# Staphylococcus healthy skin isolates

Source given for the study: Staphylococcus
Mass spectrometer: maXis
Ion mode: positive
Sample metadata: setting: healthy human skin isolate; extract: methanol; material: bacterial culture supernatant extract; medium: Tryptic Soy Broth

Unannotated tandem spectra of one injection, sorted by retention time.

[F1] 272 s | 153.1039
153.1033: 100 / 135.0909: 28 / 129.1704: 5

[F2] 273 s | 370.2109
273.1354: 100 / 229.1568: 97 / 301.1274: 63 / 206.0553: 37 / 230.1565: 18 / 160.0476: 11 / 274.1386: 11 / 178.0619: 10 / 183.1509: 8 / 302.1381: 8 / 256.1280: 6 / 189.0456: 5 / 275.1380: 5 / 86.0981: 5

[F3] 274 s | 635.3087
357.1783: 100 / 520.2436: 84 / 635.3079: 56 / 358.1859: 42 / 521.2468: 39 / 376.1918: 30 / 233.1219: 19 / 492.2531: 13 / 359.1936: 13 / 232.1370: 12 / 344.1875: 11 / 421.3086: 11 / 261.1204: 9 / 317.1525: 9

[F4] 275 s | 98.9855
98.9844: 100

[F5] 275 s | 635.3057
357.1809: 100 / 520.2462: 54 / 358.1875: 15 / 521.2559: 15 / 116.0734: 14 / 376.1846: 12 / 520.1745: 10 / 233.1316: 9 / 522.2543: 7 / 232.1339: 7 / 229.1596: 6 / 492.2542: 6 / 521.2095: 5 / 286.1314: 5

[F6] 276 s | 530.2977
229.1571: 100 / 530.2925: 37 / 231.1269: 27 / 181.1338: 26 / 441.1971: 25 / 244.1157: 25 / 284.1032: 22 / 489.2680: 21 / 368.2779: 21 / 174.1486: 20 / 229.1232: 20 / 172.1266: 20 / 208.1174: 19 / 217.0768: 18

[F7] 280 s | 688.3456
335.1542: 100 / 363.1449: 61 / 326.2029: 58 / 268.0691: 53 / 336.1574: 40 / 688.3384: 38 / 573.2877: 25 / 229.1525: 25 / 211.1444: 24 / 574.2963: 24 / 363.1068: 23 / 183.1507: 22 / 574.2528: 19 / 116.0706: 17

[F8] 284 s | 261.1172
107.0682: 100 / 242.1449: 94 / 225.1517: 70 / 98.0604: 41 / 259.1633: 32 / 219.1084: 20

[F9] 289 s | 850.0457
807.9927: 100 / 807.8727: 23 / 809.0051: 17 / 807.9298: 15 / 655.9818: 15 / 808.9077: 13 / 583.9741: 12 / 568.6431: 9 / 675.9801: 9 / 218.1205: 8 / 460.2670: 8 / 524.9403: 8 / 809.9196: 8 / 563.9684: 8

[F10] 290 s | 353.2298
353.2254: 100 / 236.9695: 34 / 307.0780: 28 / 238.1038: 25 / 187.1027: 25 / 313.0375: 22 / 195.0925: 19 / 194.0911: 18 / 289.0810: 18 / 325.0877: 17 / 327.0346: 14 / 185.0795: 12 / 206.1003: 11 / 237.1190: 11

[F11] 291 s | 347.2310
200.1663: 100 / 347.2327: 40 / 201.1683: 30 / 173.1277: 26 / 327.2328: 23 / 323.0870: 22 / 215.1066: 19 / 194.0837: 18 / 200.1430: 17 / 229.1420: 13

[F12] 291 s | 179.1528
179.1559: 100 / 166.0737: 17

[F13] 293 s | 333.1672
333.1712: 100 / 220.1347: 27 / 262.2368: 22 / 133.0309: 22 / 95.0879: 19 / 183.1571: 18 / 120.0838: 16 / 279.2374: 12 / 331.1537: 10 / 331.2160: 9 / 278.1096: 8 / 305.0889: 6

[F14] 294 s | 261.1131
230.1234: 100 / 259.1501: 82 / 147.1130: 78 / 259.1875: 69 / 97.8991: 37 / 215.2535: 37

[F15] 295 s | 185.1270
142.9551: 100 / 163.9481: 100 / 97.9675: 96 / 178.9861: 90 / 180.0096: 35

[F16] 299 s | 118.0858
118.0889: 100 / 89.1091: 5

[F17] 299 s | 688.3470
326.2083: 100 / 335.1527: 54 / 211.1478: 47 / 688.3550: 46 / 363.1336: 32 / 183.1496: 31 / 460.2002: 31 / 268.0628: 30 / 573.2823: 28 / 268.0789: 26 / 576.3118: 19 / 336.1591: 18 / 266.1604: 18 / 250.0638: 17

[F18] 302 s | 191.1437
191.1454: 100 / 107.0499: 20 / 135.0837: 13 / 167.9661: 12 / 172.9531: 11 / 121.0334: 7

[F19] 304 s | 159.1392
159.1407: 100 / 89.0608: 19 / 103.0764: 12 / 139.1067: 12 / 97.9891: 11 / 117.9589: 8 / 115.9989: 8 / 123.1098: 8

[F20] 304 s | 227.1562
227.1573: 100 / 197.1113: 12 / 194.1168: 11 / 159.0934: 11 / 199.0348: 9 / 167.1428: 8 / 191.1613: 8 / 153.1310: 7 / 185.0833: 7 / 105.0357: 7 / 183.1115: 7 / 211.1047: 6 / 149.0666: 6 / 145.0132: 6

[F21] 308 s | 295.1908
221.1148: 100 / 293.2214: 42 / 179.1096: 25 / 267.1934: 23 / 239.1287: 23 / 222.1205: 22 / 165.0566: 21 / 275.2191: 21 / 249.1770: 16 / 243.8988: 16 / 195.1353: 14 / 140.1201: 14 / 169.0523: 14 / 251.1361: 14

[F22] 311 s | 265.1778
265.1812: 100 / 198.1364: 22 / 229.2625: 8 / 220.9109: 8

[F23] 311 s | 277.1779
277.1767: 100 / 251.1183: 13 / 254.9432: 11 / 148.0387: 4 / 189.0677: 3

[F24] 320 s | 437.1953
437.1996: 100 / 209.0555: 30 / 169.1321: 23 / 333.2089: 23 / 235.1092: 21 / 211.1051: 18 / 402.1632: 18 / 331.1970: 17 / 309.9814: 13 / 354.2235: 12 / 229.1509: 11

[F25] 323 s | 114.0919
114.0902: 100 / 113.0551: 28 / 113.9663: 28 / 113.1061: 23

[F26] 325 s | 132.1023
132.1041: 100 / 86.0982: 44 / 116.0721: 31 / 89.0301: 22

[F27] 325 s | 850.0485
807.9999: 100 / 850.0472: 46 / 808.9936: 23 / 675.9858: 17 / 437.1793: 15 / 523.9611: 12 / 244.1236: 10 / 216.9543: 10 / 337.2560: 10 / 254.9681: 9 / 583.9082: 9 / 369.0511: 9 / 543.9573: 9 / 828.4067: 9

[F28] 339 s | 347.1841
347.1882: 100 / 291.1062: 14 / 171.1503: 13 / 337.0472: 12 / 175.0318: 12 / 164.1223: 11 / 248.0583: 9 / 303.1765: 8 / 328.8728: 5 / 130.9964: 4

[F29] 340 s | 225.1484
225.1521: 100 / 194.1183: 18 / 164.9342: 14 / 196.0795: 13 / 149.0085: 12 / 175.0839: 9 / 200.9690: 9

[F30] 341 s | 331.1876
331.1877: 100 / 179.1017: 16 / 295.2324: 14 / 213.1433: 12 / 237.2201: 11 / 277.1736: 11 / 233.1450: 10 / 251.1390: 10 / 218.1879: 9 / 312.0738: 9 / 255.1818: 8 / 327.0772: 8 / 297.2310: 7 / 276.1466: 7

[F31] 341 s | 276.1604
276.1621: 100 / 260.1294: 14 / 146.0752: 13 / 172.0741: 12 / 233.9807: 12 / 262.1492: 10 / 220.0947: 10 / 261.1265: 10 / 195.1264: 7 / 246.1077: 5

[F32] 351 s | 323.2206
323.2210: 100 / 265.1790: 19 / 321.1255: 18 / 303.2523: 16 / 241.0422: 14 / 234.8744: 5

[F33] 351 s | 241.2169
241.2192: 100 / 109.1034: 9 / 185.1205: 9 / 113.0800: 8 / 96.0869: 7 / 144.9848: 5 / 111.1213: 4 / 93.1186: 3

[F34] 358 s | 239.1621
223.1191: 100 / 221.1767: 64 / 223.0713: 52 / 234.0717: 41 / 234.1567: 36 / 189.9351: 30

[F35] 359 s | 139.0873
139.0843: 100 / 121.0731: 31 / 109.0744: 14 / 92.0540: 8 / 121.0557: 7

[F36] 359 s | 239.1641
237.2192: 100 / 137.1391: 62 / 165.1076: 57 / 97.0605: 51 / 226.0378: 47

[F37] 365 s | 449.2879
449.2874: 100 / 244.1276: 10 / 285.0615: 10 / 105.0711: 7 / 337.1647: 7 / 246.1310: 7 / 184.9784: 7 / 203.0634: 6 / 288.0723: 6 / 164.9295: 5 / 394.2005: 5 / 277.1795: 4 / 345.3239: 4 / 220.1361: 3

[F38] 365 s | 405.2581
405.2561: 100 / 198.9584: 18 / 362.0981: 16 / 395.0122: 15 / 403.2392: 14 / 305.2422: 13 / 291.0252: 13 / 217.1082: 13 / 235.9103: 11 / 311.0463: 10 / 277.1642: 10

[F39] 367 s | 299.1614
299.1603: 100 / 280.2509: 18

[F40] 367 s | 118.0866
118.0888: 100 / 110.3364: 5

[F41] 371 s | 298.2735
263.2410: 100 / 280.2605: 71 / 156.1392: 45 / 245.2282: 35 / 173.1251: 34 / 281.2559: 30 / 95.0822: 29 / 172.1367: 23 / 257.2391: 23 / 263.2146: 21 / 179.1537: 20 / 110.1053: 19 / 155.1393: 19 / 81.0733: 19

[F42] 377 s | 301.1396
207.8160: 100 / 111.1110: 70 / 245.2190: 68 / 257.0243: 68 / 242.1243: 65 / 175.0084: 56 / 245.0731: 54 / 284.3003: 46 / 206.7977: 38

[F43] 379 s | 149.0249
149.0214: 100

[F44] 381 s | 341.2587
341.2623: 100 / 285.1942: 34 / 230.1333: 14 / 339.2401: 14 / 228.1217: 13 / 197.0360: 11 / 243.0297: 11 / 325.2284: 10 / 301.1269: 10 / 311.2229: 9 / 142.9448: 8 / 266.1304: 8 / 144.9351: 7 / 229.7806: 6

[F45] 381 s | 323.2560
266.0365: 100 / 235.0833: 90 / 303.1381: 81 / 248.9893: 62 / 283.2449: 52 / 299.0597: 52 / 250.2515: 48 / 317.0884: 46 / 300.0905: 35

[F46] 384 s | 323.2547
323.2529: 100 / 299.0692: 21 / 283.1141: 20 / 109.1058: 19 / 233.1657: 17 / 91.0516: 13 / 165.1579: 11 / 305.2289: 11 / 305.1875: 10 / 321.1436: 8 / 289.1142: 8 / 321.2415: 8 / 309.9676: 5

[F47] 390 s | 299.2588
95.0865: 100 / 97.1043: 99 / 165.1613: 83 / 281.2418: 72 / 263.2149: 62 / 239.2368: 58 / 240.2405: 58 / 199.1255: 57 / 253.2563: 56 / 123.1187: 53 / 235.2450: 53 / 109.1003: 49 / 197.1373: 44 / 297.2320: 42

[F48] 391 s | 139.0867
139.0882: 100 / 120.0363: 11 / 96.9733: 4

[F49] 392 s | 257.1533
257.1495: 100 / 229.0388: 34 / 197.1290: 27 / 241.0568: 25 / 232.1501: 24 / 209.1901: 23 / 80.9469: 22 / 156.0980: 8

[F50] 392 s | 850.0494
807.9807: 100 / 808.0078: 100 / 676.0020: 34 / 809.0149: 22 / 430.0028: 19 / 242.9192: 17 / 245.9401: 17 / 302.8844: 15 / 317.9423: 14 / 675.9661: 14 / 247.0084: 12 / 319.9459: 12 / 655.9776: 12 / 323.2350: 12

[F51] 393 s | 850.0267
808.0045: 100 / 451.9525: 24 / 809.0352: 17 / 543.9624: 14 / 675.9774: 13 / 675.9426: 12 / 257.9405: 11 / 435.9322: 11 / 696.0009: 11 / 281.8528: 10 / 391.9207: 9 / 523.9454: 9 / 248.9288: 9 / 563.9766: 8

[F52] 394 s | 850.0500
807.9986: 100 / 850.0502: 34 / 676.0005: 13 / 809.0035: 10 / 442.0070: 9 / 228.9119: 9 / 218.9085: 9 / 245.9487: 8 / 695.9565: 8 / 245.0156: 7 / 847.9592: 7 / 236.9641: 7 / 807.9026: 7 / 321.2417: 6

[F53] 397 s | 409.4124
123.1186: 100 / 337.3279: 91 / 392.3695: 69 / 392.3203: 68 / 322.2320: 63 / 311.1285: 58 / 263.1475: 52 / 336.3328: 48 / 351.1802: 43 / 144.1564: 28 / 407.2401: 17

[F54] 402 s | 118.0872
118.0836: 100 / 117.9572: 15

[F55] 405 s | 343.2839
343.2878: 100 / 240.2274: 20 / 135.1260: 18 / 341.1957: 18 / 302.8647: 16 / 282.2715: 15 / 92.0525: 15 / 279.2453: 13 / 262.2784: 11 / 309.3419: 7 / 341.3195: 5

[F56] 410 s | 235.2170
235.2210: 100 / 123.0833: 21 / 105.0435: 18 / 125.0163: 14 / 210.9150: 12 / 220.1897: 11

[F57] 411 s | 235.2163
235.2152: 100 / 122.0886: 18 / 213.1770: 14 / 218.1615: 11

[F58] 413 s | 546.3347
487.2984: 100 / 375.1690: 75 / 319.1130: 33 / 263.0483: 29 / 431.2286: 24 / 376.1667: 24 / 488.3142: 17 / 432.2433: 15 / 320.1203: 12 / 489.3232: 7 / 263.0168: 7 / 509.2907: 6 / 488.4471: 6 / 487.5576: 6

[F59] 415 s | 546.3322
487.2936: 100 / 375.1743: 85 / 319.1140: 57 / 488.3064: 34 / 431.2403: 22 / 263.0404: 19 / 487.2353: 17 / 376.1693: 16 / 262.9256: 10 / 433.2161: 9 / 209.0826: 8 / 206.8314: 7 / 394.1921: 7 / 505.3157: 7

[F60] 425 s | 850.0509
808.0007: 100 / 850.0623: 38 / 319.9271: 28 / 436.9495: 23 / 675.9517: 21 / 809.0123: 21 / 245.9353: 18 / 257.9440: 17 / 173.9895: 16 / 655.9525: 15 / 339.9367: 14 / 243.9428: 14 / 507.2817: 13 / 215.9846: 13

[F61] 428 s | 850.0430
808.0037: 100 / 850.0489: 35 / 431.9421: 18 / 808.9994: 16 / 808.9683: 16 / 523.9509: 11 / 282.8380: 10 / 410.9682: 10 / 219.1350: 9 / 675.9856: 9 / 519.0267: 8 / 290.9965: 8 / 563.9855: 8 / 808.8954: 8

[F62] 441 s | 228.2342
228.2348: 100 / 192.9074: 16 / 181.0925: 12 / 209.1993: 10 / 207.7682: 4

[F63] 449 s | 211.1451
211.1472: 100 / 182.1059: 9 / 111.1238: 8 / 138.1203: 6 / 96.9293: 5 / 181.1139: 4 / 183.1401: 3

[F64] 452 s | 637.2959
637.3010: 100 / 581.2505: 47 / 337.0197: 28 / 582.2401: 26 / 525.1795: 24 / 526.1613: 20 / 635.1039: 16 / 393.0806: 15 / 394.1054: 12 / 308.8657: 12 / 526.2120: 11 / 581.1677: 11 / 295.1223: 11 / 338.9115: 10

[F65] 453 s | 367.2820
367.2818: 100 / 292.2249: 13

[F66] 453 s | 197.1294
197.1313: 100 / 80.9448: 24 / 91.0551: 14 / 172.9728: 9 / 150.1036: 7

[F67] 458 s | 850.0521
807.9963: 100 / 809.0025: 29 / 675.9597: 18 / 359.9438: 17 / 319.9326: 15 / 563.9622: 14 / 451.9503: 13 / 810.0229: 12 / 339.9159: 12 / 469.1190: 10 / 462.2952: 10 / 245.1360: 9 / 264.1737: 9 / 805.2081: 9

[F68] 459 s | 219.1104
219.1128: 100 / 151.1472: 22 / 109.1014: 19 / 95.0854: 15 / 169.1571: 5

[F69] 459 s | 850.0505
808.0030: 100 / 675.9792: 17 / 809.0018: 15 / 471.9492: 12 / 313.1958: 11 / 248.9100: 10 / 807.8496: 10 / 516.9811: 10 / 571.9995: 8 / 807.7738: 8 / 236.9585: 8 / 452.9550: 8 / 349.9046: 8 / 369.3213: 8

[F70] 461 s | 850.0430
807.9965: 100 / 850.0541: 23 / 675.9647: 14 / 807.8555: 10 / 808.9996: 10 / 456.9439: 8 / 297.9402: 8 / 563.9536: 7 / 677.0027: 7 / 229.8977: 7 / 162.0309: 7 / 309.8266: 6 / 808.9483: 6 / 177.9820: 6

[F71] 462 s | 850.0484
808.0023: 100 / 809.0121: 40 / 299.9315: 29 / 675.9944: 28 / 850.0385: 26 / 807.9301: 23 / 805.7075: 23 / 807.8275: 23 / 349.9438: 18 / 411.9725: 17 / 284.8182: 16 / 675.9598: 16 / 175.9730: 16 / 185.9509: 15

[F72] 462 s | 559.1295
559.1309: 100 / 373.1004: 27 / 357.0681: 24 / 372.0804: 16 / 227.2143: 13 / 288.9642: 12 / 287.0015: 11 / 300.0820: 10 / 215.0210: 9 / 356.9006: 9 / 374.1015: 9 / 443.0038: 9 / 493.0005: 9 / 223.0437: 9

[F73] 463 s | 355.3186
331.3034: 100 / 355.3187: 33 / 196.8592: 27 / 313.2964: 24 / 255.2316: 22 / 335.1051: 17 / 353.1719: 17 / 241.1104: 15 / 319.1411: 15 / 314.2889: 15 / 147.0894: 14 / 131.0528: 11 / 333.3119: 11 / 332.2719: 10

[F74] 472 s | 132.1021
132.1040: 100 / 86.0995: 37 / 121.9601: 18 / 86.0454: 7

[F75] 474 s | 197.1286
197.1284: 100 / 98.0533: 12

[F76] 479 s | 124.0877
124.0869: 100

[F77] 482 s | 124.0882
124.0852: 100 / 91.5859: 9

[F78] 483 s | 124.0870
124.0870: 100 / 123.0824: 12 / 124.0369: 10 / 124.0574: 8 / 123.0574: 6

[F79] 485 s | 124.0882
124.0875: 100 / 96.0446: 2

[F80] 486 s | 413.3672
413.3637: 100 / 195.1755: 28 / 95.0895: 26 / 251.2387: 26 / 109.0991: 22 / 350.3322: 19 / 213.1208: 18 / 378.3234: 17 / 377.3578: 14 / 245.8861: 9 / 316.9372: 8 / 137.1331: 7 / 378.6989: 5

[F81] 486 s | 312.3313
312.3282: 100 / 270.2769: 15 / 237.1100: 5 / 93.0717: 3 / 306.8725: 3 / 168.8479: 3 / 295.2365: 2 / 253.2531: 2 / 277.2179: 2 / 253.7535: 2

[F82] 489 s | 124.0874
124.0869: 100 / 106.0726: 6

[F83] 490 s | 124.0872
124.0870: 100 / 124.0344: 12 / 124.0573: 2

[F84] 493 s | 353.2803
353.2823: 100 / 101.0677: 11 / 267.1773: 11 / 240.0734: 11 / 351.2508: 10 / 105.0212: 9 / 181.0835: 8 / 189.1607: 7 / 336.3080: 7 / 343.1193: 7 / 294.1405: 6 / 331.2625: 6 / 335.2584: 6 / 331.2981: 5

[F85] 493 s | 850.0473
808.0016: 100 / 809.0015: 16 / 299.9138: 9 / 675.9879: 9 / 523.9515: 8 / 320.9089: 8 / 248.9158: 7 / 675.8825: 6 / 257.9634: 6 / 431.9560: 6 / 254.9810: 5 / 307.1493: 5 / 435.2151: 5 / 655.9785: 4

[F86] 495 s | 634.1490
634.1484: 100 / 359.0657: 14 / 117.0942: 13 / 196.8273: 12 / 372.0889: 12 / 299.0568: 11 / 343.0183: 10 / 375.0984: 10 / 227.0460: 10 / 282.0076: 9 / 422.3041: 9 / 437.1991: 9 / 288.0108: 8 / 632.5735: 8

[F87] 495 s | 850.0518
807.9887: 100 / 675.9701: 35 / 809.0346: 16 / 635.9432: 15 / 311.0590: 12 / 317.9293: 12 / 676.9233: 12 / 807.8340: 11 / 411.9425: 11 / 655.9710: 11 / 258.9572: 10 / 321.2396: 10 / 678.0352: 10 / 521.9240: 10

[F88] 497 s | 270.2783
270.2772: 100 / 229.1000: 8

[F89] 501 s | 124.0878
124.0876: 100 / 123.0900: 11 / 124.2514: 1

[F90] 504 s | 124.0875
124.0869: 100 / 97.6373: 2

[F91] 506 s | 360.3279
360.3231: 100 / 115.0777: 10 / 286.2958: 7 / 347.1192: 6 / 157.9522: 5 / 162.9027: 5 / 342.3189: 5 / 135.1141: 4 / 258.7690: 3 / 297.0085: 3
